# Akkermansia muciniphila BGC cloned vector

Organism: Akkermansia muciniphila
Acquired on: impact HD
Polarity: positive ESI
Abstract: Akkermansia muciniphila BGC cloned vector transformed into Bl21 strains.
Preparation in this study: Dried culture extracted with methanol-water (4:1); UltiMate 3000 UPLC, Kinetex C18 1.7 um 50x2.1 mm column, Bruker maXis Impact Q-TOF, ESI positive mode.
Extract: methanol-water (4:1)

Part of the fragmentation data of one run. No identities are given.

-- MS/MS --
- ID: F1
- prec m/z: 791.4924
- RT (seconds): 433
[791.4913, 100]
[735.4302, 5]
[736.4301, 2]
[198.9739, 2]
[737.4377, 1]
[661.3583, 1]
[679.3626, 1]
[680.3631, 1]

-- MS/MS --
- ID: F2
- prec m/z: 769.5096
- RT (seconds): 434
[195.0026, 100]
[269.0807, 19]
[333.0963, 17]
[577.5176, 16]
[351.1062, 12]
[343.1526, 11]
[371.1507, 10]
[445.2182, 9]
[417.2270, 9]
[198.9734, 8]
[315.0862, 8]
[519.2899, 7]
[389.1601, 7]
[184.0730, 7]
[766.4631, 7]
[599.4970, 7]
[95.0860, 6]
[287.0890, 6]
[315.1566, 6]
[379.1029, 5]
[317.1040, 5]
[270.0860, 5]
[361.0913, 5]
[435.1716, 5]
[491.2943, 4]

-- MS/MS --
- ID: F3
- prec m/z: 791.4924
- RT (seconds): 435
[791.4922, 100]
[735.4292, 4]
[736.4293, 2]
[661.3595, 2]
[198.9768, 1]
[679.3684, 1]
[737.4415, 1]

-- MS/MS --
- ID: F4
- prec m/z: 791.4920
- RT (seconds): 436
[791.4919, 100]
[735.4347, 4]
[198.9739, 3]
[736.4360, 2]
[661.3621, 2]
[679.3646, 1]
[633.3535, 1]
[515.2712, 1]

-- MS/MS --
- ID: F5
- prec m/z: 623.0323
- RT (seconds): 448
[623.0319, 100]
[540.0063, 66]
[477.9880, 25]
[335.2193, 22]
[558.0164, 21]
[475.9916, 16]
[393.9697, 14]
[455.9867, 12]
[415.9710, 10]
[331.9543, 10]
[413.9780, 10]
[385.2043, 8]
[541.0064, 8]
[353.9550, 5]
[289.9419, 5]
[351.9577, 4]
[336.2238, 4]
[457.9824, 4]
[287.9482, 4]
[559.0204, 4]
[290.9275, 3]

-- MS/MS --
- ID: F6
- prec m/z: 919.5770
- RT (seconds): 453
[919.5763, 100]
[553.3918, 3]
[863.5083, 3]
[313.1803, 2]
[864.5178, 2]
[387.1956, 2]
[554.3915, 1]

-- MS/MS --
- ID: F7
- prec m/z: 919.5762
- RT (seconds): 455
[919.5771, 100]
[863.5148, 2]
[553.3942, 1]
[864.5147, 1]

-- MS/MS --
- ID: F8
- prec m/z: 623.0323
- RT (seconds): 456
[623.0314, 100]
[540.0058, 85]
[558.0158, 32]
[477.9895, 31]
[475.9954, 21]
[455.9849, 21]
[393.9703, 16]
[413.9761, 13]
[415.9737, 11]
[541.0092, 11]
[331.9516, 9]
[351.9606, 7]
[559.0220, 6]
[457.9820, 5]
[395.9677, 5]
[287.9476, 4]
[391.9699, 4]

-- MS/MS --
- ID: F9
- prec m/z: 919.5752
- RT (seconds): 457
[919.5754, 100]
[745.5186, 2]

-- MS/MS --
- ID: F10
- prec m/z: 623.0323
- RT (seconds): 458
[540.0059, 100]
[623.0319, 97]
[477.9886, 39]
[558.0179, 31]
[393.9695, 23]
[475.9932, 20]
[455.9874, 15]
[413.9776, 15]
[415.9712, 9]
[541.0080, 9]
[289.9461, 9]
[331.9538, 7]
[351.9586, 6]
[478.9837, 6]
[353.9558, 5]
[287.9470, 5]
[269.9375, 5]
[333.9481, 4]
[457.9847, 4]
[290.9254, 4]
[620.4481, 4]

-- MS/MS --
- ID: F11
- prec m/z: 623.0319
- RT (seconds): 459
[623.0320, 100]
[540.0063, 86]
[477.9897, 30]
[558.0176, 26]
[475.9923, 20]
[455.9864, 17]
[393.9704, 16]
[415.9728, 11]
[331.9546, 11]
[541.0082, 9]
[413.9736, 8]
[351.9550, 7]
[287.9469, 7]
[457.9815, 6]
[125.9911, 6]
[353.9544, 5]
[290.9292, 5]
[620.4438, 5]
[395.9698, 4]
[289.9422, 4]

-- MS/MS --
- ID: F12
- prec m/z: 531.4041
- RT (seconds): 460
[105.0007, 100]
[345.2092, 15]

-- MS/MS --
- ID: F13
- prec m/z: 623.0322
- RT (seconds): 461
[623.0330, 100]
[540.0062, 97]
[477.9884, 36]
[558.0168, 28]
[455.9889, 20]
[393.9702, 20]
[475.9961, 19]
[415.9716, 11]
[331.9556, 11]
[541.0158, 11]
[413.9788, 9]
[289.9424, 7]
[351.9611, 7]
[353.9532, 6]
[309.9512, 5]
[620.4406, 5]
[457.9812, 5]
[333.9467, 5]
[395.9660, 4]
[125.9905, 4]
[269.9369, 4]
[619.4408, 4]
[290.9242, 4]
[621.4152, 4]
[478.9791, 4]
[291.9373, 4]

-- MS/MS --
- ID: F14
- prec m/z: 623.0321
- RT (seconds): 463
[623.0311, 100]
[540.0061, 88]
[477.9913, 36]
[558.0173, 29]
[455.9892, 21]
[393.9711, 19]
[541.0095, 16]
[475.9915, 15]
[415.9700, 14]
[413.9760, 11]
[331.9529, 11]
[351.9601, 9]
[391.9728, 6]
[457.9788, 6]
[274.9305, 5]
[289.9420, 5]
[353.9534, 5]
[478.9888, 4]
[559.0140, 4]
[125.9909, 4]
[311.9493, 4]

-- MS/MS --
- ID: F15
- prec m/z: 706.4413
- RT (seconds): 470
[706.4374, 100]
[355.2859, 17]
[563.5029, 16]
[195.0022, 14]
[167.9797, 13]
[273.1770, 12]
[413.2029, 11]
[478.2299, 10]
[703.4723, 8]
[704.4667, 7]
[184.0756, 6]
[185.9876, 6]
[282.2780, 4]
[565.4872, 4]

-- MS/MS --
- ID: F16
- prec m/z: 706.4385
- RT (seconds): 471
[706.4394, 100]
[355.2856, 20]
[195.0043, 15]
[563.5051, 14]
[185.9886, 9]
[413.2028, 8]
[435.1862, 7]
[167.9804, 7]
[387.1991, 5]
[563.5505, 5]
[184.0713, 5]
[356.2936, 5]
[510.4560, 5]
[239.2376, 5]
[452.2161, 5]
[124.9377, 5]
[478.2359, 4]
[704.4595, 4]
[273.1842, 4]
[703.4562, 4]
[564.5165, 4]
[663.3989, 4]

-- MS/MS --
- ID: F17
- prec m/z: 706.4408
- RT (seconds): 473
[706.4404, 100]
[195.0032, 25]
[355.2883, 21]
[413.2059, 14]
[563.5062, 8]
[124.9381, 8]
[167.9797, 7]
[184.0757, 7]
[273.1772, 7]
[478.2285, 6]
[703.4375, 5]
[564.5382, 4]
[565.4820, 4]
[185.9884, 4]
[663.3932, 4]

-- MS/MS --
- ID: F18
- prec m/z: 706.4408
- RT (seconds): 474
[706.4396, 100]
[355.2837, 15]
[563.5026, 14]
[195.0026, 10]
[413.2058, 9]
[167.9818, 9]
[478.2348, 7]
[703.4441, 7]
[185.9886, 7]
[273.1809, 6]
[299.1952, 6]
[479.2407, 6]
[564.5062, 6]
[450.2004, 5]
[356.2936, 5]
[509.4420, 4]
[435.1946, 4]
[97.1017, 4]

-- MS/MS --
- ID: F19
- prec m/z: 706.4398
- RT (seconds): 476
[706.4399, 100]
[478.2281, 17]
[355.2829, 15]
[563.5107, 13]
[167.9785, 13]
[195.0001, 13]
[387.1880, 8]
[564.5024, 7]
[704.4753, 7]
[185.9879, 7]
[452.2057, 6]
[663.3885, 6]
[273.1888, 5]
[703.4509, 5]
[565.5026, 5]
[274.1826, 5]

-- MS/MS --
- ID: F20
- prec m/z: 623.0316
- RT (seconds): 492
[540.0057, 100]
[623.0303, 97]
[558.0184, 39]
[477.9887, 36]
[475.9915, 27]
[455.9828, 19]
[415.9732, 10]
[331.9497, 9]
[541.0082, 9]
[329.9629, 8]
[413.9724, 8]
[393.9706, 8]
[620.4454, 8]
[290.9265, 7]
[457.9836, 7]
[621.4271, 7]
[373.9577, 7]
[602.0247, 6]
[175.0341, 6]
[269.9371, 6]
[391.9787, 5]
[274.9270, 5]
[559.0233, 5]
[204.9726, 5]
[619.4351, 5]
[416.9718, 4]
[311.9441, 4]
[335.2164, 4]

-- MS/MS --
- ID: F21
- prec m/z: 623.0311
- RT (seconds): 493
[623.0303, 100]
[540.0068, 97]
[477.9864, 52]
[558.0157, 37]
[393.9696, 28]
[541.0139, 24]
[475.9912, 22]
[455.9873, 15]
[620.4484, 15]
[415.9691, 13]
[413.9778, 13]
[373.9677, 12]
[289.9428, 11]
[619.4415, 11]
[287.9467, 10]
[292.9231, 9]
[494.0069, 9]
[496.0042, 7]
[395.9670, 7]
[559.0236, 7]
[391.9728, 7]
[456.9855, 7]
[331.9494, 7]
[351.9605, 7]
[290.9269, 6]
[167.9991, 6]
[245.9364, 6]
[621.4127, 5]

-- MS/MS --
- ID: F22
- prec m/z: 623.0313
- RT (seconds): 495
[540.0058, 100]
[623.0325, 81]
[477.9902, 37]
[558.0134, 36]
[415.9719, 24]
[455.9867, 19]
[620.4460, 18]
[393.9723, 15]
[289.9427, 14]
[475.9953, 12]
[541.0099, 11]
[291.9358, 10]
[331.9511, 9]
[333.9514, 9]
[413.9804, 9]
[559.0213, 8]
[621.4249, 7]
[269.9399, 7]
[209.9416, 6]
[351.9530, 6]
[349.9681, 6]
[311.9447, 5]
[196.9915, 5]
[542.0151, 5]
[538.0132, 5]

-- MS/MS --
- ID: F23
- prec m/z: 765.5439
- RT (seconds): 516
[765.5425, 100]
[706.4390, 4]
[198.9751, 4]
[195.0069, 4]
[763.5332, 3]
[707.4459, 3]
[216.9858, 2]
[489.2588, 2]

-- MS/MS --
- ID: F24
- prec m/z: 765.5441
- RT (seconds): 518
[765.5439, 100]
[198.9747, 12]
[706.4420, 7]
[763.5342, 3]
[747.5292, 2]
[195.0038, 2]

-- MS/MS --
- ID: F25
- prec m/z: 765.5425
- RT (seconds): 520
[765.5430, 100]
[198.9722, 25]
[706.4421, 10]

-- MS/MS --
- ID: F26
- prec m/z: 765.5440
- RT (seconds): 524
[765.5450, 100]
[198.9746, 32]
[706.4380, 8]
[68.9765, 7]
[763.5305, 7]
[762.5308, 6]

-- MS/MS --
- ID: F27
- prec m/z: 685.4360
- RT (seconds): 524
[685.4359, 100]
[543.4370, 2]
[521.4553, 1]
[164.0070, 1]
[522.4605, 1]
[120.9663, 1]
[683.6428, 1]
[641.4189, 1]

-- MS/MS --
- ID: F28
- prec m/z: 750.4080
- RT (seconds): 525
[709.3776, 100]
[711.3797, 49]
[710.3834, 45]
[685.4371, 18]
[712.3858, 13]
[607.4018, 8]
[713.3859, 6]
[663.4645, 6]
[686.4313, 5]
[750.4149, 5]

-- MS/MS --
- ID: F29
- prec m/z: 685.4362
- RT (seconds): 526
[685.4363, 100]

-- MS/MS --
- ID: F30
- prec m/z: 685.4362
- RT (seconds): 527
[685.4366, 100]
[164.0092, 1]
[120.9671, 1]

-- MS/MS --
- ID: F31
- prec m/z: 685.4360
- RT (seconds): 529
[685.4358, 100]
[164.0085, 2]
[521.4581, 2]
[543.4370, 2]
[641.4251, 1]
[120.9662, 1]
[544.4448, 1]

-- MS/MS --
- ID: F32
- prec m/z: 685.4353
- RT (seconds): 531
[685.4348, 100]
[521.4506, 3]
[164.0076, 2]
[641.4171, 2]
[543.4486, 1]
[120.9678, 1]
[117.0914, 1]
[226.9528, 1]

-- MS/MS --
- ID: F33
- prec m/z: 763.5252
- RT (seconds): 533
[763.5294, 100]
[198.9739, 11]
[281.0513, 3]
[299.0612, 3]
[361.0255, 3]
[300.0625, 2]
[417.0354, 2]

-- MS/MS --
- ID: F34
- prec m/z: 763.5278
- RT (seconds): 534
[763.5308, 100]
[198.9752, 12]
[101.0716, 7]
[301.0564, 5]
[706.4410, 5]
[299.0605, 3]
[281.0476, 3]

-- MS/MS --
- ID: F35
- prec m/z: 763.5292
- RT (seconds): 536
[763.5267, 100]
[198.9764, 10]
[156.9967, 3]

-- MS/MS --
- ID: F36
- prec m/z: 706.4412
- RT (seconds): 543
[706.4374, 100]
[195.0009, 12]
[167.9806, 11]
[413.2052, 9]
[667.4393, 7]
[704.5049, 6]
[164.0085, 6]
[547.4683, 6]
[563.4935, 5]
[569.4547, 5]
[664.3901, 5]
[299.2027, 4]
[385.1784, 4]

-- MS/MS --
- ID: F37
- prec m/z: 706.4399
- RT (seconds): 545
[706.4394, 100]
[164.0077, 13]
[547.4775, 12]
[195.0039, 11]
[167.9781, 10]
[478.2274, 9]
[452.2135, 7]
[569.4497, 6]
[355.2786, 5]
[667.4203, 5]
[663.3986, 5]
[185.9905, 5]
[413.2013, 5]
[415.2242, 5]
[563.4957, 5]
[120.9649, 4]
[176.0649, 4]
[216.9196, 4]
[80.9479, 4]

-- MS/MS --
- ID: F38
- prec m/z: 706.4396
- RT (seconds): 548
[706.4402, 100]
[164.0085, 11]
[355.2852, 10]
[167.9808, 10]
[413.2057, 8]
[385.1740, 7]
[563.5087, 7]
[195.0026, 7]
[450.2005, 6]
[564.5267, 5]
[569.4534, 5]
[299.1955, 5]
[185.9927, 4]
[704.5084, 4]
[184.0720, 4]
[226.9508, 4]
[414.2139, 4]
[120.9682, 4]
[301.2066, 3]
[95.0859, 3]
[387.1921, 3]
[667.4251, 3]

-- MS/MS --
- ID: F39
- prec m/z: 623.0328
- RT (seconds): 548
[623.0327, 100]
[540.0084, 99]
[477.9903, 26]
[558.0184, 25]
[393.9772, 22]
[455.9914, 19]
[413.9779, 18]
[475.9949, 16]
[292.9228, 11]
[541.0046, 9]
[289.9338, 9]
[619.4355, 8]
[351.9586, 8]
[559.0347, 7]
[415.9735, 7]
[353.9529, 7]
[226.9529, 7]
[560.0190, 7]
[331.9525, 6]
[349.9686, 6]
[620.4376, 6]
[125.9948, 5]
[520.0050, 5]
[267.9417, 5]
[411.9915, 5]
[352.9395, 5]
[395.9673, 4]

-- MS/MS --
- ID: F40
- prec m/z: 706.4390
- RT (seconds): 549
[706.4384, 100]
[563.5042, 12]
[355.2848, 12]
[167.9779, 11]
[569.4561, 9]
[164.0073, 9]
[564.5074, 8]
[195.0035, 8]
[184.0729, 7]
[547.4717, 7]
[667.4311, 6]
[356.2874, 5]
[185.9885, 5]
[273.1827, 4]
[704.5063, 4]
[478.2292, 4]
[663.3947, 4]
[299.1968, 4]
[301.2106, 3]
[385.1751, 3]
[452.2132, 3]
[703.4919, 3]
[124.9374, 3]
[387.1906, 3]
[271.1682, 3]
[565.4819, 3]
[480.2486, 3]
[413.2106, 3]

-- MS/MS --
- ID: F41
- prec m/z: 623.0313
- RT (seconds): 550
[540.0030, 100]
[623.0321, 98]
[477.9880, 36]
[558.0140, 25]
[393.9704, 21]
[475.9897, 15]
[415.9730, 14]
[331.9568, 13]
[541.0049, 11]
[413.9792, 10]
[351.9557, 9]
[455.9922, 8]
[289.9434, 8]
[216.9241, 7]
[290.9341, 7]
[457.9836, 6]
[226.9506, 6]
[291.9402, 6]
[620.4384, 6]
[559.0174, 5]
[250.9130, 5]
[619.4454, 4]
[371.9680, 4]
[248.9804, 4]
[329.9585, 4]
[269.9362, 4]
[310.9525, 4]
[352.9494, 4]

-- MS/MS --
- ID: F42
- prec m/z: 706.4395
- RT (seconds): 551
[706.4388, 100]
[563.5043, 21]
[355.2854, 18]
[184.0742, 15]
[226.9525, 15]
[195.0031, 11]
[164.0112, 11]
[185.9889, 8]
[667.4260, 8]
[564.5119, 7]
[385.1722, 7]
[356.2922, 6]
[413.2028, 6]
[478.2338, 5]
[120.9667, 5]
[301.2089, 5]
[569.4573, 5]
[239.2361, 5]
[167.9816, 4]
[547.4745, 4]
[663.3944, 4]
[216.9220, 4]
[565.5040, 4]
[450.1909, 4]
[299.1912, 3]
[273.1725, 3]
[479.2330, 3]
[704.5051, 3]

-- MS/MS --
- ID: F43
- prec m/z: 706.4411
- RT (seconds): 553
[706.4393, 100]
[226.9518, 73]
[158.9639, 28]
[184.0734, 27]
[563.5083, 18]
[355.2826, 14]
[195.0005, 13]
[164.0062, 12]
[569.4563, 10]
[413.2087, 9]
[478.2328, 8]
[509.4562, 7]
[273.1820, 7]
[362.9258, 7]
[227.9566, 6]
[663.3950, 5]
[90.9759, 5]
[547.4713, 5]
[565.5157, 5]
[385.1763, 4]
[430.9105, 4]
[95.0853, 4]
[407.1514, 4]
[667.4370, 4]
[120.9659, 4]
[271.1648, 4]
[704.5129, 3]
[379.9280, 3]

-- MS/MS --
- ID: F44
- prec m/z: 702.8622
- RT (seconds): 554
[226.9516, 100]
[158.9642, 27]
[362.9260, 18]
[184.0724, 10]
[90.9772, 8]
[430.9137, 8]
[563.5023, 7]
[294.9387, 5]
[195.0025, 5]
[227.9556, 4]

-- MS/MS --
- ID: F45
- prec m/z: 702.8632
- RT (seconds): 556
[226.9518, 100]
[184.0731, 34]
[158.9649, 22]
[362.9239, 14]
[563.5043, 10]
[90.9770, 9]
[430.9142, 7]
[195.0028, 4]
[564.5090, 4]

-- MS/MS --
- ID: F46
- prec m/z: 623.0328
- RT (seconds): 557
[623.0319, 100]
[540.0061, 85]
[477.9908, 35]
[558.0168, 31]
[475.9928, 20]
[413.9776, 16]
[455.9869, 15]
[393.9699, 15]
[541.0060, 12]
[415.9740, 9]
[331.9528, 7]
[351.9602, 5]
[353.9583, 5]
[269.9332, 5]
[411.9827, 5]
[287.9493, 4]
[478.9878, 4]

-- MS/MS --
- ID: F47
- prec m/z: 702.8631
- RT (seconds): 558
[184.0730, 100]
[226.9522, 39]
[563.5031, 20]
[195.0041, 13]
[355.2856, 12]
[158.9650, 12]
[564.5191, 10]
[509.4521, 6]
[362.9267, 5]
[185.0774, 5]

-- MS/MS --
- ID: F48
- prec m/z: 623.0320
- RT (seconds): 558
[623.0324, 100]
[540.0052, 99]
[477.9884, 38]
[558.0161, 33]
[475.9972, 21]
[393.9707, 19]
[455.9882, 19]
[413.9787, 13]
[415.9736, 10]
[541.0092, 10]
[289.9438, 9]
[331.9521, 9]
[351.9589, 8]
[373.9638, 7]
[559.0178, 6]
[353.9522, 6]
[478.9851, 5]
[291.9385, 5]
[395.9684, 5]
[290.9296, 4]
[457.9874, 4]
[329.9590, 4]
[204.9747, 4]
[269.9377, 4]

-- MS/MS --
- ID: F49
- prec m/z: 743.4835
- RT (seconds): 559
[195.0033, 100]
[184.0733, 79]
[549.4829, 12]
[185.0782, 9]
[743.4843, 9]
[571.4699, 5]

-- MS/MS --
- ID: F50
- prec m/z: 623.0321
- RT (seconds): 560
[623.0319, 100]
[540.0056, 89]
[477.9893, 35]
[558.0156, 30]
[475.9916, 20]
[393.9709, 20]
[455.9886, 18]
[413.9767, 15]
[541.0070, 10]
[415.9738, 10]
[331.9521, 10]
[351.9589, 9]
[457.9847, 8]
[289.9446, 6]
[329.9592, 5]
[269.9351, 5]
[333.9500, 4]
[287.9481, 4]
[353.9528, 4]
[478.9919, 4]

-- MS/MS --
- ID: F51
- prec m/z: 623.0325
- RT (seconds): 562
[623.0328, 100]
[540.0061, 89]
[477.9897, 36]
[558.0165, 28]
[393.9693, 21]
[475.9935, 20]
[455.9867, 20]
[413.9761, 13]
[331.9533, 13]
[415.9732, 11]
[541.0095, 11]
[351.9590, 7]
[289.9433, 7]
[457.9860, 7]
[373.9643, 5]
[125.9910, 4]
[395.9661, 4]
[333.9460, 4]
[478.9864, 4]
[287.9484, 4]
[559.0212, 4]
[291.9397, 4]
